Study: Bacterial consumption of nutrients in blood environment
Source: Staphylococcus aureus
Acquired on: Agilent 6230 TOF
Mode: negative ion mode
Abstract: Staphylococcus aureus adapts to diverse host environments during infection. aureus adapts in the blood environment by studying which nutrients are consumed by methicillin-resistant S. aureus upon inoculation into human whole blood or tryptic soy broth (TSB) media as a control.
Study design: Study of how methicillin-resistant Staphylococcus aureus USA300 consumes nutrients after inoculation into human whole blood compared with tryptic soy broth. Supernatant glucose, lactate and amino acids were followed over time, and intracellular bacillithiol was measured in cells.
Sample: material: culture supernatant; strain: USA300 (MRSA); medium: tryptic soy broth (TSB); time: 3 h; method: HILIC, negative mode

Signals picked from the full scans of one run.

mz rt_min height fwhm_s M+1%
618.349 4.85 1.5e4 4 -
531.219 4.85 1.5e4 20 -
607.334 4.85 1.2e4 11 -
220.074 4.85 1.1e4 7 -
643.358 4.85 9.4e3 7 -
258.067 4.85 9.3e3 5 -
291.115 4.85 9.3e3 8 -
681.451 4.85 7.4e3 6 -
221.091 4.86 5.2e4 18 18
210.075 4.86 5.1e4 6 -
523.241 4.86 4.3e4 24 -
465.245 4.86 4.3e4 9 -
382.185 4.86 4.1e4 62 -
264.118 4.86 4.1e4 30 -
451.238 4.86 4.1e4 8 -
749.354 4.86 4.0e4 8 -
475.244 4.86 2.9e4 5 -
403.222 4.86 2.9e4 27 -
386.137 4.86 2.8e4 11 -
671.397 4.86 2.8e4 21 -
645.365 4.86 2.7e4 15 43
560.310 4.86 2.7e4 12 -
395.164 4.86 2.6e4 17 -
477.259 4.86 2.6e4 5 -
458.199 4.86 2.6e4 31 -
427.183 4.86 2.4e4 16 -
696.427 4.86 2.4e4 13 -
275.072 4.86 2.3e4 14 -
501.239 4.86 2.1e4 24 -
458.260 4.86 2.1e4 29 -
180.972 4.86 2.0e4 6 -
524.336 4.86 2.0e4 14 -
466.243 4.86 1.9e4 5 -
520.274 4.86 1.9e4 16 -
481.235 4.86 1.8e4 11 -
289.079 4.86 1.8e4 14 -
502.319 4.86 1.8e4 12 -
264.995 4.86 1.7e4 4 -
232.058 4.86 1.7e4 4 -
466.141 4.86 1.5e4 5 -
240.098 4.86 1.5e4 12 -
432.158 4.86 1.4e4 6 -
385.240 4.86 1.3e4 6 -
766.499 4.86 1.3e4 10 -
348.152 4.86 1.2e4 6 -
641.399 4.86 1.2e4 9 -
480.237 4.86 1.2e4 15 -
726.466 4.86 1.2e4 9 -
531.353 4.86 1.1e4 8 -
756.468 4.86 1.0e4 9 -
194.048 4.86 9.6e3 17 -
304.122 4.86 7.9e3 4 -
412.172 4.88 5.1e4 11 -
456.232 4.88 4.8e4 7 -
483.221 4.88 2.2e4 26 -
428.184 4.88 2.0e4 12 -
250.096 4.88 1.8e4 7 -
596.295 4.88 1.7e4 16 -
624.316 4.88 1.2e4 6 -
398.173 4.90 4.9e4 5 -
440.195 4.90 4.3e4 8 -
524.263 4.90 2.1e4 9 -
459.233 4.90 2.1e4 7 -
495.286 4.90 1.5e4 4 -
476.222 4.90 1.3e4 17 -
309.111 4.91 5.2e4 19 -
355.136 4.91 3.5e4 10 -
431.194 4.91 2.9e4 6 -
563.284 4.91 1.1e4 6 -
180.065 4.93 4.5e4 9 -
216.040 4.93 3.9e4 9 -
503.283 4.93 3.7e4 6 -
307.114 4.93 2.7e4 7 -
509.256 4.93 2.4e4 9 -
226.074 4.93 2.3e4 6 -
718.413 4.93 2.3e4 8 -
585.280 4.93 1.9e4 8 -
218.039 4.93 1.4e4 7 -
597.289 4.93 1.3e4 13 -
672.398 4.93 1.2e4 15 -
593.311 4.93 1.2e4 6 -
574.356 4.95 5.3e4 14 -
384.156 4.95 5.0e4 7 -
507.252 4.95 4.2e4 14 -
443.249 4.95 4.1e4 16 -
580.320 4.95 3.9e4 6 -
430.232 4.95 3.9e4 11 -
586.295 4.95 3.3e4 13 -
661.388 4.95 3.2e4 14 -
620.327 4.95 2.9e4 4 -
519.275 4.95 2.8e4 8 -
319.112 4.95 2.7e4 5 -
550.316 4.95 2.7e4 4 -
469.228 4.95 2.3e4 20 -
601.254 4.95 2.3e4 12 -
504.290 4.95 2.3e4 7 -
592.316 4.95 2.2e4 14 -
685.388 4.95 2.2e4 20 -
320.096 4.95 2.1e4 4 -
647.370 4.95 2.0e4 5 -
594.311 4.95 1.8e4 7 -
621.342 4.95 1.7e4 7 -
631.380 4.95 1.7e4 12 -
605.328 4.95 1.7e4 19 -
262.129 4.95 1.6e4 9 -
577.310 4.95 1.5e4 9 -
608.303 4.95 1.5e4 17 -
655.362 4.95 1.5e4 10 -
636.324 4.95 1.4e4 18 -
575.346 4.95 1.4e4 10 -
652.334 4.95 1.3e4 6 -
598.285 4.95 1.3e4 16 -
628.308 4.95 1.3e4 14 -
703.398 4.95 1.2e4 7 -
782.413 4.95 1.2e4 4 -
675.363 4.95 1.2e4 13 -
692.370 4.95 1.2e4 6 -
311.102 4.95 1.1e4 5 -
537.240 4.95 1.1e4 13 -
484.229 4.95 1.1e4 12 -
535.257 4.95 1.1e4 5 -
735.393 4.96 4.7e4 7 44
385.171 4.96 4.2e4 5 -
750.377 4.96 3.3e4 4 -
508.266 4.96 2.2e4 18 -
610.300 4.96 2.2e4 20 -
458.191 4.96 1.9e4 9 -
603.362 4.96 1.9e4 15 -
513.235 4.96 1.8e4 13 -
502.243 4.96 1.6e4 12 -
651.348 4.96 1.4e4 13 -
273.087 4.96 1.3e4 17 -
623.321 4.96 1.2e4 9 -
611.294 4.96 1.1e4 6 -
287.116 4.98 3.7e4 13 -
410.240 4.98 3.5e4 13 -
818.324 4.98 3.3e4 6 -
467.232 4.98 3.0e4 11 -
402.161 4.98 2.9e4 9 -
372.147 4.98 2.8e4 5 -
538.354 4.98 2.6e4 5 -
418.273 4.98 1.9e4 4 -
514.315 5.00 4.9e4 19 -
230.011 5.00 4.1e4 9 -
337.168 5.00 3.5e4 9 -
669.392 5.00 3.0e4 14 -
317.095 5.00 2.8e4 14 -
130.086 5.00 2.6e4 10 -
403.209 5.00 2.1e4 9 -
303.089 5.00 2.1e4 6 -
228.141 5.00 1.8e4 14 -
371.164 5.00 1.7e4 6 -
176.090 5.00 1.4e4 8 -
301.189 5.00 1.4e4 4 -
461.083 5.00 1.2e4 4 -
432.182 5.00 1.1e4 6 -
373.210 5.01 3.1e4 7 -
314.200 5.01 2.7e4 4 -
313.093 5.01 2.6e4 9 -
416.171 5.01 2.4e4 13 -
351.181 5.01 2.3e4 7 -
428.191 5.01 2.1e4 8 -
539.140 5.01 1.9e4 16 -
396.035 5.01 1.7e4 4 -
166.062 5.01 1.7e4 5 -
180.972 5.01 1.3e4 4 -
529.329 5.01 1.1e4 5 -
379.174 5.03 5.2e4 11 -
613.387 5.03 4.9e4 17 38
377.085 5.03 4.7e4 6 -
346.075 5.03 4.1e4 7 -
386.142 5.03 3.5e4 9 -
382.180 5.03 3.3e4 5 -
270.141 5.03 3.2e4 5 -
621.197 5.03 3.2e4 7 -
441.195 5.03 3.1e4 17 -
381.180 5.03 2.4e4 7 -
341.130 5.03 2.3e4 18 -
541.141 5.03 2.2e4 13 -
493.236 5.03 2.1e4 9 52
220.079 5.03 1.6e4 6 -
216.034 5.03 1.6e4 5 -
466.232 5.03 1.6e4 6 -
348.073 5.03 1.6e4 11 -
339.158 5.03 1.5e4 6 -
655.177 5.03 1.4e4 7 -
628.295 5.03 1.3e4 6 -
222.043 5.03 1.2e4 4 -
399.153 5.03 1.1e4 6 -
506.261 5.05 5.1e4 10 -
453.202 5.05 5.0e4 5 -
389.196 5.05 5.0e4 9 -
407.192 5.05 4.5e4 8 -
355.139 5.05 4.1e4 6 -
263.070 5.05 4.0e4 5 -
390.180 5.05 4.0e4 20 -
572.309 5.05 3.9e4 6 -
310.101 5.05 3.7e4 12 -
250.103 5.05 3.2e4 9 -
271.086 5.05 3.1e4 6 -
285.082 5.05 3.1e4 7 -
479.242 5.05 3.0e4 8 -
427.191 5.05 3.0e4 8 -
333.074 5.05 2.8e4 9 -
395.179 5.05 2.6e4 7 -
398.157 5.05 2.5e4 7 -
202.070 5.05 2.3e4 6 -
235.106 5.05 2.3e4 5 -
340.115 5.05 2.2e4 8 -
626.296 5.05 2.1e4 19 -
291.116 5.05 2.0e4 7 -
509.237 5.05 1.7e4 7 -
357.134 5.05 1.7e4 6 -
184.019 5.05 1.6e4 4 -
274.109 5.05 1.4e4 7 -
298.103 5.05 1.3e4 4 -
273.138 5.05 1.2e4 7 -
436.207 5.05 1.1e4 8 -
314.102 5.05 1.1e4 6 -
581.300 5.05 8.3e3 7 -
294.124 5.06 5.0e4 10 -
538.271 5.06 4.6e4 14 -
215.138 5.06 3.9e4 7 -
519.259 5.06 3.7e4 5 -
392.175 5.06 3.6e4 4 -
280.108 5.06 3.6e4 10 -
467.219 5.06 3.1e4 8 -
462.224 5.06 2.9e4 4 -
487.242 5.06 2.7e4 15 -
580.306 5.06 2.2e4 6 -
194.048 5.06 2.0e4 7 -
705.225 5.06 1.7e4 7 -
499.226 5.06 1.6e4 24 -
689.376 5.06 1.6e4 7 -
174.076 5.06 1.5e4 11 -
480.232 5.06 1.5e4 13 -
624.311 5.06 1.4e4 7 -
612.293 5.06 1.3e4 11 -
653.364 5.06 1.1e4 9 -
617.380 5.08 5.3e4 20 -
497.223 5.08 4.6e4 12 -
495.210 5.08 3.8e4 8 -
439.203 5.08 3.4e4 10 -
260.038 5.08 3.2e4 4 -
437.212 5.08 3.2e4 6 -
790.297 5.08 2.7e4 6 42
417.214 5.08 2.7e4 5 -
591.325 5.08 2.4e4 22 -
623.338 5.08 2.3e4 5 -
464.231 5.08 2.3e4 12 -
645.355 5.08 2.0e4 8 -
434.227 5.08 1.9e4 6 -
88.040 5.08 1.7e4 10 -
594.284 5.08 1.7e4 7 -
170.022 5.10 5.2e4 4 -
392.113 5.10 4.6e4 5 -
523.219 5.10 4.5e4 6 -
518.225 5.10 4.3e4 4 -
423.197 5.10 2.9e4 7 -
578.297 5.10 2.9e4 20 -
510.262 5.10 2.6e4 9 -
705.351 5.10 2.2e4 5 -
249.091 5.10 2.2e4 11 -
651.340 5.10 1.8e4 7 -
502.272 5.10 1.6e4 10 -
691.357 5.10 1.6e4 8 -
659.356 5.10 1.6e4 5 -
566.281 5.10 1.5e4 6 -
675.330 5.10 1.5e4 4 -
609.317 5.10 1.4e4 13 -
303.142 5.10 1.2e4 5 -
665.344 5.10 1.2e4 5 -
707.352 5.10 1.1e4 4 -
541.251 5.10 9.9e3 9 -
342.165 5.11 4.8e4 5 -
657.333 5.11 4.7e4 4 -
534.295 5.11 3.7e4 16 -
448.229 5.11 3.0e4 7 -
564.287 5.11 2.5e4 7 -
677.357 5.11 2.5e4 7 43
682.375 5.11 2.4e4 5 -
404.133 5.11 2.3e4 3 -
647.363 5.11 1.9e4 5 -
676.371 5.11 1.9e4 6 -
592.306 5.11 1.8e4 7 57
522.266 5.11 1.7e4 6 -
526.315 5.11 1.5e4 8 -
790.418 5.11 1.3e4 4 -
774.424 5.11 1.1e4 5 -
704.381 5.11 1.1e4 4 -
776.416 5.11 9.5e3 4 -
690.377 5.11 8.7e3 6 -
714.434 5.13 2.9e4 6 -
536.276 5.13 2.4e4 11 -
700.412 5.13 1.4e4 4 -
708.385 5.13 1.3e4 5 -
758.419 5.13 1.2e4 6 -
601.352 5.15 4.2e4 4 -
460.240 5.15 4.1e4 4 -
670.410 5.15 3.5e4 5 -
615.367 5.15 2.9e4 4 -
767.464 5.15 2.1e4 5 -
710.438 5.15 1.4e4 5 -
397.243 5.16 4.3e4 4 26
437.268 5.16 2.7e4 8 -
482.294 5.16 2.1e4 6 -
357.210 5.16 2.0e4 10 -
284.160 5.18 4.3e4 4 -
304.149 5.18 4.2e4 7 -
551.318 5.18 3.5e4 3 -
274.140 5.18 2.3e4 4 -
337.064 5.18 6.4e3 6 -
214.032 5.20 4.5e4 4 -
295.139 5.20 4.1e4 3 -
189.088 5.20 3.2e4 5 -
271.090 5.20 2.8e4 3 -
704.358 5.20 2.4e4 3 43
145.060 5.20 1.9e4 5 -
326.133 5.20 1.8e4 5 -
281.110 5.20 1.5e4 4 -
772.346 5.20 1.3e4 11 -
230.114 5.20 1.3e4 3 -
339.078 5.20 1.1e4 4 -
200.017 5.20 8.9e3 7 -
213.049 5.20 7.9e3 4 -
420.136 5.20 7.9e3 11 -
296.137 5.20 7.5e3 7 -
84.009 5.20 6.7e3 5 -
236.014 5.21 3.7e4 5 -
304.001 5.21 3.2e4 5 -
162.067 5.21 2.7e4 5 -
371.989 5.21 2.6e4 5 -
643.938 5.21 2.5e4 4 -
507.964 5.21 2.4e4 4 -
439.976 5.21 2.3e4 5 -
711.925 5.21 2.3e4 4 -
779.913 5.21 2.3e4 4 -
575.951 5.21 2.3e4 4 -
847.900 5.21 1.7e4 3 -
289.986 5.21 1.1e4 4 -
888.368 5.21 1.0e4 3 -
357.974 5.21 8.3e3 4 -
820.381 5.21 7.8e3 4 -
922.364 5.21 7.5e3 4 -
690.878 5.25 3.3e4 46 -
894.840 5.25 2.7e4 26 -
1098.803 5.25 2.0e4 5 -
861.350 5.25 9.7e3 5 131
895.343 5.25 9.6e3 24 -
997.324 5.25 9.2e3 22 104
929.337 5.25 8.8e3 28 113
793.362 5.25 8.5e3 43 -
691.380 5.25 8.3e3 49 -
1133.297 5.25 8.1e3 5 114
1167.291 5.25 6.8e3 26 -
758.865 5.26 3.0e4 45 16
622.891 5.26 2.8e4 49 15
759.368 5.26 9.5e3 41 52
1065.816 5.26 9.5e3 20 -
295.051 5.26 9.0e3 5 -
657.386 5.26 9.0e3 46 -
725.374 5.26 9.0e3 46 -
623.393 5.26 7.4e3 39 56
554.903 5.26 7.3e3 35 -
325.062 5.26 6.2e3 9 -
296.085 5.28 1.2e4 6 -
525.230 5.28 1.2e4 5 -
1100.343 5.28 1.1e4 8 -
1168.330 5.28 1.0e4 8 -
593.218 5.28 8.0e3 6 -
794.884 5.28 6.5e3 8 -
726.414 5.30 1.6e4 5 -
930.375 5.30 1.5e4 7 -
862.388 5.30 1.5e4 6 -
1032.356 5.30 1.2e4 8 30
998.364 5.30 1.2e4 7 62
1066.349 5.30 1.1e4 8 74
459.093 5.30 1.1e4 4 -
964.876 5.30 6.3e3 7 -
320.032 5.31 5.3e4 5 -
388.020 5.31 4.8e4 5 -
456.007 5.31 4.4e4 5 13
591.982 5.31 4.1e4 5 -
116.070 5.31 4.0e4 5 -
659.970 5.31 3.5e4 5 -
312.117 5.31 3.5e4 8 20
727.956 5.31 3.4e4 5 18
380.104 5.31 3.1e4 8 20
523.995 5.31 3.0e4 5 -
795.944 5.31 3.0e4 5 18
162.075 5.31 2.4e4 4 -
863.930 5.31 2.3e4 5 25
448.091 5.31 2.1e4 7 -
931.918 5.31 2.0e4 5 21
255.130 5.31 1.9e4 5 -
999.906 5.31 1.8e4 5 -
306.918 5.31 1.8e4 8 -
238.930 5.31 1.7e4 6 -
633.323 5.31 1.7e4 8 38
1067.892 5.31 1.7e4 5 -
